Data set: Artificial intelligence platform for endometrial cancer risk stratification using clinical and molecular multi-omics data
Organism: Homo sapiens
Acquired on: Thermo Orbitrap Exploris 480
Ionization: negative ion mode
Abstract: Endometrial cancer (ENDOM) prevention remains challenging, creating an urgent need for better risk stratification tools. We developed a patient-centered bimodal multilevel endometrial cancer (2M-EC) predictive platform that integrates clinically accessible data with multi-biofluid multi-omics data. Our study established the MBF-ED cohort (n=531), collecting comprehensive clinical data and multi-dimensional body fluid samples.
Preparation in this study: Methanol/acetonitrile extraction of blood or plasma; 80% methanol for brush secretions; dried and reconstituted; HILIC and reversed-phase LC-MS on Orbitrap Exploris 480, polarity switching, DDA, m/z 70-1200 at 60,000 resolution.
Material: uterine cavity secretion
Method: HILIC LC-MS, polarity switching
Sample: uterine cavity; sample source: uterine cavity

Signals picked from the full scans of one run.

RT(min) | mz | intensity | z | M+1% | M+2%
7.18 | 364.978 | 6.3e5 | - | - | -
7.18 | 855.850 | 6.3e5 | - | - | -
7.18 | 114.056 | 6.1e5 | - | - | -
7.18 | 164.072 | 5.9e5 | - | - | -
7.18 | 98.025 | 4.8e5 | - | - | -
7.18 | 526.987 | 4.3e5 | - | - | -
7.18 | 446.982 | 4.0e5 | - | - | -
7.18 | 79.957 | 3.2e5 | - | - | -
7.18 | 386.943 | 3.1e5 | - | - | -
7.18 | 213.017 | 2.7e5 | - | - | -
7.19 | 614.303 | 1.2e6 | 2 | 73 | -
7.19 | 347.047 | 3.7e5 | - | - | -
7.19 | 189.052 | 3.7e5 | - | - | -
7.19 | 819.871 | 3.6e5 | - | - | -
7.19 | 625.294 | 3.5e5 | 2 | 56 | -
7.19 | 132.923 | 3.3e5 | - | - | -
7.20 | 603.312 | 3.1e6 | 2 | 62 | -
7.20 | 78.959 | 2.2e6 | - | - | -
7.20 | 325.065 | 5.5e5 | - | - | -
7.20 | 428.059 | 4.2e5 | - | - | -
7.21 | 116.929 | 3.8e6 | - | - | -
7.21 | 165.005 | 6.1e5 | - | - | -
7.21 | 285.073 | 5.2e5 | - | - | -
7.21 | 303.083 | 3.6e5 | - | - | -
7.22 | 346.056 | 2.0e6 | 1 | 12 | -
7.23 | 274.104 | 1.5e6 | 1 | 13 | -
7.23 | 378.089 | 5.1e5 | - | - | -
7.23 | 450.041 | 2.6e5 | - | - | -
7.24 | 296.086 | 1.3e6 | 1 | 10 | -
7.24 | 286.974 | 4.0e5 | - | - | -
7.24 | 311.050 | 3.0e5 | - | - | -
7.26 | 307.115 | 7.6e5 | 1 | 18 | -
7.26 | 635.122 | 3.6e5 | - | - | -
7.26 | 271.057 | 2.9e5 | - | - | -
7.28 | 587.030 | 1.1e6 | 1 | 21 | -
7.28 | 241.012 | 4.1e5 | - | - | -
7.28 | 613.139 | 4.1e5 | 1 | 24 | -
7.28 | 204.971 | 3.4e5 | - | - | -
7.29 | 565.048 | 2.0e6 | 1 | 20 | -
7.29 | 322.044 | 7.8e5 | 1 | 17 | -
